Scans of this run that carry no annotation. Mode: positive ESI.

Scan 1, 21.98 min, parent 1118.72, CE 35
351.33:999 424.29:257 438.27:307 489.67:278 790.37:267 810.80:431 856.24:326 1024.50:319 1064.43:316 1082.57:475 1086.05:354

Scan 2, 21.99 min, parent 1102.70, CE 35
339.16:41 357.21:25 372.25:26 391.21:30 485.26:237 486.19:171 504.32:30 514.37:30 599.40:25 607.29:94 608.43:28 632.38:24 647.28:290 648.26:131 665.30:999 666.38:386 745.29:30 834.50:34 891.42:54 892.38:119 970.47:57 971.57:31 988.45:49 1043.42:118 1044.36:108 1074.60:27 1083.61:266 1084.65:243

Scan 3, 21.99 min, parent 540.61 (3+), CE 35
211.94:123 219.21:140 233.45:195 298.40:188 309.45:261 323.08:999 339.07:241 378.17:436 388.00:178 403.72:377 405.37:201 411.20:129 418.18:225 453.99:579 464.73:357 476.36:609 491.23:579 494.89:218 497.66:853 508.23:119 516.85:160 522.36:82 523.21:637 526.16:285 571.85:387 639.43:76 679.80:306 736.23:305

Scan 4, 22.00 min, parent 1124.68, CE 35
863.48:21 864.49:21 994.60:61 995.67:72 1037.62:35 1038.70:37 1065.64:799 1066.60:999 1095.67:32 1096.66:33 1105.65:179 1106.64:258

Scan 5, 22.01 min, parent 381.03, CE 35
311.99:312 312.96:999

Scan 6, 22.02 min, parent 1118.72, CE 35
567.20:206 621.31:253 714.32:114 765.04:83 817.26:164 920.29:183 1067.31:98 1074.57:999 1081.95:536 1100.34:155

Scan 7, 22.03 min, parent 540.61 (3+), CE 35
216.23:374 249.26:121 292.12:145 327.37:92 377.86:161 412.44:108 421.81:105 425.20:239 441.12:116 451.98:117 459.18:178 472.02:170 481.91:184 491.34:393 492.02:96 497.48:172 512.60:97 516.69:194 522.25:451 523.16:999 523.77:156 527.43:339 644.38:333 645.07:128 658.27:637 680.29:930 694.76:190 736.19:938

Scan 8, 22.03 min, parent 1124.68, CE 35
863.36:26 864.52:22 994.61:66 995.68:71 1037.61:29 1038.66:35 1065.65:834 1066.65:999 1095.65:26 1096.74:32 1105.79:218 1106.67:214

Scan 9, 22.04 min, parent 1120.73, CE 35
486.56:120 632.42:212 633.76:67 667.82:60 678.06:203 693.06:241 757.88:59 778.22:234 778.83:110 780.69:88 789.60:102 808.62:145 878.06:505 878.97:222 888.03:59 889.89:197 948.84:233 956.54:322 958.11:156 964.72:168 970.67:156 982.32:429 990.01:469 1007.76:795 1010.59:336 1031.48:81 1093.64:999 1102.20:270

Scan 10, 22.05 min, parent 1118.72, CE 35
740.65:113 845.66:182 956.41:634 966.40:999 987.13:313 989.59:720 1007.96:937 1060.53:128 1100.72:225

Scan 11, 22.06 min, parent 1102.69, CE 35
339.27:50 372.23:28 391.24:34 485.25:242 486.23:129 504.25:33 598.27:45 607.25:99 608.39:51 632.37:39 647.23:298 648.31:134 665.27:999 666.30:360 746.37:26 859.24:35 873.55:27 891.43:92 892.42:117 893.48:36 970.40:64 971.47:50 988.43:41 1043.35:167 1044.43:122 1083.04:48 1083.67:205 1084.69:157

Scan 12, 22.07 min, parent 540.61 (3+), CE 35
177.05:137 187.38:261 237.36:244 275.32:526 278.96:163 310.31:473 315.57:765 319.23:567 345.29:508 368.05:244 385.14:248 393.22:999 399.31:448 404.91:600 440.67:372 455.32:340 459.77:665 463.05:605 481.94:342 493.86:464 494.53:156 497.26:167 502.27:628 514.87:491 522.20:571 679.91:453 749.13:561 812.30:597

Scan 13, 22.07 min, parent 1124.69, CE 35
863.59:25 864.60:29 994.63:69 995.63:57 1037.63:37 1038.63:46 1065.70:999 1066.67:976 1095.66:38 1096.77:38 1105.69:248 1106.67:251

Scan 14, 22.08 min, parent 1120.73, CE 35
651.73:271 665.89:172 668.31:321 687.84:73 738.52:102 777.95:290 833.78:361 865.23:287 878.15:172 879.96:223 912.25:284 930.75:191 958.39:407 959.63:96 973.68:189 989.90:389 992.19:364 994.55:250 1007.76:450 1049.44:856 1070.77:532 1076.94:96 1084.39:455 1093.89:999 1102.39:699 1106.17:988

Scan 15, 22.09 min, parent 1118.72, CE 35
554.40:317 680.46:983 746.50:848 776.17:402 794.54:147 827.24:590 956.31:146 980.59:655 1005.71:185 1099.95:999 1100.57:355

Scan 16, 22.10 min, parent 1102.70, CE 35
339.18:82 485.32:227 486.37:186 487.48:35 504.24:56 505.33:37 514.29:34 598.32:47 607.28:129 608.36:93 619.39:35 632.27:37 647.23:252 648.32:239 665.24:999 666.29:673 745.27:33 746.18:43 891.56:69 892.50:120 970.38:58 971.43:55 989.55:56 1043.41:131 1044.53:210 1073.61:39 1083.75:156 1084.63:419

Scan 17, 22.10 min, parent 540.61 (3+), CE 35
194.96:190 244.26:98 313.16:361 326.87:425 367.74:225 379.11:276 386.30:658 416.40:199 428.32:192 431.36:362 435.28:527 465.81:346 478.41:145 505.31:216 523.17:293 523.81:519 526.00:628 602.29:999 689.34:304 736.49:344

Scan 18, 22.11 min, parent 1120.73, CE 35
490.61:222 609.62:50 620.20:89 649.22:261 722.37:122 732.70:102 747.57:177 778.18:82 786.03:66 790.16:282 798.25:151 810.83:546 829.32:42 857.84:314 879.27:406 882.28:246 889.89:777 931.32:51 932.18:114 958.61:62 989.99:402 1007.38:258 1010.54:106 1056.31:157 1062.50:395 1084.40:62 1093.53:999 1102.82:129

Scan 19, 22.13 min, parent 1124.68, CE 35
863.54:24 864.49:29 994.58:73 995.62:74 1037.64:40 1038.67:39 1065.69:951 1066.66:999 1095.59:30 1096.63:38 1105.68:228 1106.67:259

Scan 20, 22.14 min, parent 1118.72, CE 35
690.30:399 868.52:590 890.86:374 956.46:698 1033.08:999

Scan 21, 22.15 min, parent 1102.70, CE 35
339.24:45 372.30:42 391.32:29 485.22:270 486.22:147 504.28:69 536.08:26 598.26:38 607.21:102 632.30:38 647.24:261 648.27:150 665.28:999 666.38:520 745.43:35 833.46:25 859.42:32 891.36:67 892.37:100 970.53:43 971.53:46 988.36:44 989.45:25 1043.44:170 1044.48:147 1074.46:32 1083.51:206 1084.59:274

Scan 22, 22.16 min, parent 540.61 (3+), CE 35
259.09:23 268.42:71 328.49:66 338.99:45 341.30:38 356.98:23 378.27:35 382.17:121 395.29:28 427.13:42 438.04:34 461.46:39 466.98:200 468.29:37 478.03:103 480.79:127 489.69:173 492.14:88 495.11:104 504.47:81 511.08:33 522.58:259 682.34:102 722.81:330 728.51:113 736.56:999 811.96:42 1066.31:27

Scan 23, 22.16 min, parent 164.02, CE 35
56.17:29 61.10:61 73.15:66 76.15:56 84.15:148 87.02:28 104.08:363 105.04:999 118.10:20 121.06:117

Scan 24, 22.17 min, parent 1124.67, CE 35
863.43:22 864.51:21 994.54:79 995.65:68 1037.66:30 1038.72:39 1065.68:999 1066.65:952 1095.68:31 1096.67:35 1105.68:226 1106.66:236

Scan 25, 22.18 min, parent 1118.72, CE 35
373.25:253 427.33:174 758.35:223 908.74:780 954.39:400 956.81:999 971.40:350 1017.13:813 1054.42:478 1058.29:410 1100.39:578

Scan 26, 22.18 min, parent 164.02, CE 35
56.18:26 61.05:60 73.05:61 76.11:49 84.05:120 87.05:34 104.07:321 105.05:999 121.09:114

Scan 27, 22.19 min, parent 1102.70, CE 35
339.18:86 340.32:41 372.27:67 392.20:49 485.35:255 486.31:243 487.31:39 504.29:41 505.34:49 514.18:60 607.31:136 608.36:93 647.29:296 648.39:395 665.29:982 666.31:999 835.32:41 860.47:39 874.24:44 892.50:140 893.51:67 970.49:74 971.62:89 989.58:87 1043.43:76 1044.52:333 1083.52:107 1084.68:503

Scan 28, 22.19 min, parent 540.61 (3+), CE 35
221.02:192 240.25:109 279.27:234 308.26:140 309.92:174 327.19:611 339.30:98 380.18:635 394.43:340 407.48:499 414.97:119 436.06:565 455.47:191 458.31:359 459.20:431 459.90:699 482.96:502 522.32:999 523.36:407 808.42:680

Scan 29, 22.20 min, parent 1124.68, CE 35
863.54:20 864.59:24 994.61:78 995.69:66 1037.67:24 1038.62:48 1065.67:819 1066.66:999 1095.76:33 1096.79:34 1105.71:191 1106.67:257

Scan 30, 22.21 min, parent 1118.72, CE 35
519.34:100 539.16:259 609.47:180 771.76:192 777.57:214 920.08:451 956.10:300 1100.61:999

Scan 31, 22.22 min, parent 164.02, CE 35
56.09:30 61.12:50 73.06:60 76.16:67 84.15:108 87.05:22 104.12:313 105.08:999 121.13:117

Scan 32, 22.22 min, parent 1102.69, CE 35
339.20:73 391.30:53 485.31:241 486.31:217 487.32:45 504.34:59 514.21:28 536.29:34 607.30:91 608.42:58 620.32:25 647.28:328 648.44:174 665.30:999 666.31:657 746.38:36 874.73:43 891.66:102 892.58:69 893.39:37 970.55:39 971.43:60 989.40:51 1043.36:105 1044.39:167 1074.49:34 1083.59:159 1084.55:369

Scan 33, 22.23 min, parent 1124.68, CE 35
863.54:23 864.59:20 994.62:74 995.59:65 1037.64:42 1038.71:37 1065.68:999 1066.63:989 1095.72:28 1096.65:33 1105.70:225 1106.67:265

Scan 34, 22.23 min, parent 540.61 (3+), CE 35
187.31:96 249.39:282 255.99:78 284.55:160 327.31:221 339.24:416 377.73:523 387.08:130 392.92:488 395.84:191 408.67:54 410.89:202 428.34:241 456.35:424 457.70:315 459.74:183 472.20:267 491.49:330 496.56:63 522.24:452 522.84:221 523.47:170 531.26:247 582.67:86 736.39:999 1065.50:147

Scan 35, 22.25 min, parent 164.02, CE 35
56.18:29 61.09:66 73.17:58 76.12:63 84.09:131 87.07:40 104.13:373 105.06:999 121.09:109

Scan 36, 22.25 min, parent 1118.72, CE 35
568.47:104 684.00:46 810.59:151 863.21:43 891.46:201 920.27:105 937.32:105 956.06:178 956.75:70 987.21:178 1056.40:117 1060.10:76 1095.99:999 1100.00:210 1100.62:239 1106.63:887

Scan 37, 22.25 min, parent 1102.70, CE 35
339.22:49 391.23:35 485.29:238 486.32:180 487.40:29 504.26:54 535.79:27 607.26:91 608.33:28 632.35:27 647.25:325 648.36:136 665.31:999 666.36:432 745.30:39 834.31:32 891.54:88 892.48:109 893.32:29 971.54:28 988.41:38 989.45:28 1043.45:127 1044.42:116 1073.63:28 1074.77:27 1083.60:178 1084.63:262

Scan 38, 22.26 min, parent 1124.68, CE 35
863.48:23 994.63:63 995.62:59 1037.65:25 1038.79:37 1065.68:999 1066.63:883 1095.71:37 1096.73:31 1105.64:215 1106.62:213

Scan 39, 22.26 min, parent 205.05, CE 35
86.98:21 115.09:44 122.19:31 131.26:33 132.31:49 133.16:54 134.98:33 145.01:22 151.19:48 159.01:240 160.18:999 161.12:77 162.05:29 162.97:64 164.08:91 175.27:44 176.99:327 187.37:154 188.13:192 190.04:40 195.88:98

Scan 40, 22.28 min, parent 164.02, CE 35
56.21:26 61.09:62 73.16:71 76.09:47 84.10:104 87.10:31 104.08:332 105.08:999 121.07:112

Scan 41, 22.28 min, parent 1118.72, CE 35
512.56:475 675.32:352 676.38:972 740.61:662 776.38:747 794.06:412 833.54:999 956.24:564 983.73:349 999.54:813 1100.64:413

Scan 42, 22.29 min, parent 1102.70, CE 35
339.33:43 340.35:26 485.30:233 486.34:105 487.33:32 504.35:27 505.40:27 514.27:34 598.38:48 607.30:89 608.30:29 632.16:45 647.31:283 648.34:183 665.26:999 666.30:563 746.34:45 835.42:50 874.83:36 892.36:147 893.43:52 970.50:38 971.65:63 1043.40:83 1044.41:156 1074.57:30 1083.53:134 1084.60:360

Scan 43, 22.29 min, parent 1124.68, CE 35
863.44:30 864.50:23 994.61:71 995.71:69 1037.61:31 1038.63:45 1065.69:957 1066.63:999 1095.61:31 1096.78:39 1105.66:233 1106.64:261

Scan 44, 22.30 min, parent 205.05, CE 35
114.97:40 131.17:54 132.34:27 133.27:40 146.27:21 147.11:29 149.06:54 151.04:45 158.91:255 160.15:999 161.10:66 162.42:59 163.21:54 164.05:95 168.98:28 177.07:442 178.92:41 184.19:26 187.03:234 188.13:239 195.70:27 199.90:28

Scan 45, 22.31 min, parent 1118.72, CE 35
563.35:327 801.46:261 865.62:567 881.12:369 893.25:999 938.57:708 956.54:202 1015.67:857 1053.96:96 1070.26:252 1097.55:244

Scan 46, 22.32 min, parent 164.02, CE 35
56.14:22 61.06:63 73.05:63 76.13:64 84.06:121 87.10:34 104.11:363 105.06:999 121.12:129

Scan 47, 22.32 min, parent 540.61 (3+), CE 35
206.91:86 239.24:326 252.33:580 375.36:154 382.28:306 390.65:298 452.30:352 466.42:253 467.54:403 473.91:999 476.38:223 482.29:230 508.36:264 509.71:261 513.21:128 514.40:471 522.84:517 531.84:355 644.50:114 736.60:513 994.62:292

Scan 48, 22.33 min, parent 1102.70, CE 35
339.14:60 356.67:25 357.38:34 391.37:34 485.29:179 486.28:206 504.34:53 514.15:28 598.31:27 607.36:95 608.36:33 647.28:260 648.32:157 665.23:999 666.30:399 745.35:37 746.31:34 891.48:84 892.47:127 970.52:38 971.32:48 1042.96:56 1043.73:114 1044.59:139 1073.48:29 1074.69:30 1083.57:238 1084.58:270

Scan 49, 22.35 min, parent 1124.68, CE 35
864.52:20 994.67:71 995.61:59 1037.76:38 1038.73:32 1065.65:892 1066.64:999 1095.79:33 1096.69:37 1105.69:191 1106.67:260

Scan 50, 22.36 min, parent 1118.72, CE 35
391.39:395 742.52:999 776.22:519 894.07:423 902.51:488 956.01:421

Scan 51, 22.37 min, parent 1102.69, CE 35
339.19:44 357.18:32 372.31:29 391.25:50 485.30:247 486.32:177 504.21:52 505.21:29 598.26:28 607.25:83 608.24:40 632.24:39 633.38:32 647.35:312 648.36:203 665.32:999 666.30:527 834.33:34 891.52:52 892.52:107 893.46:25 970.44:63 971.61:69 989.41:29 1043.37:126 1044.42:117 1083.59:210 1084.72:270

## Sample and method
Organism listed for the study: Brassica oleracea var. capitata
Instrument: LTQ-FT (Thermo Fisher Scientific)
Run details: organism: Brassica oleracea var. capitata; cultivar: YR Seisyun; tissue: leaf; treatment: 0t compost
Study: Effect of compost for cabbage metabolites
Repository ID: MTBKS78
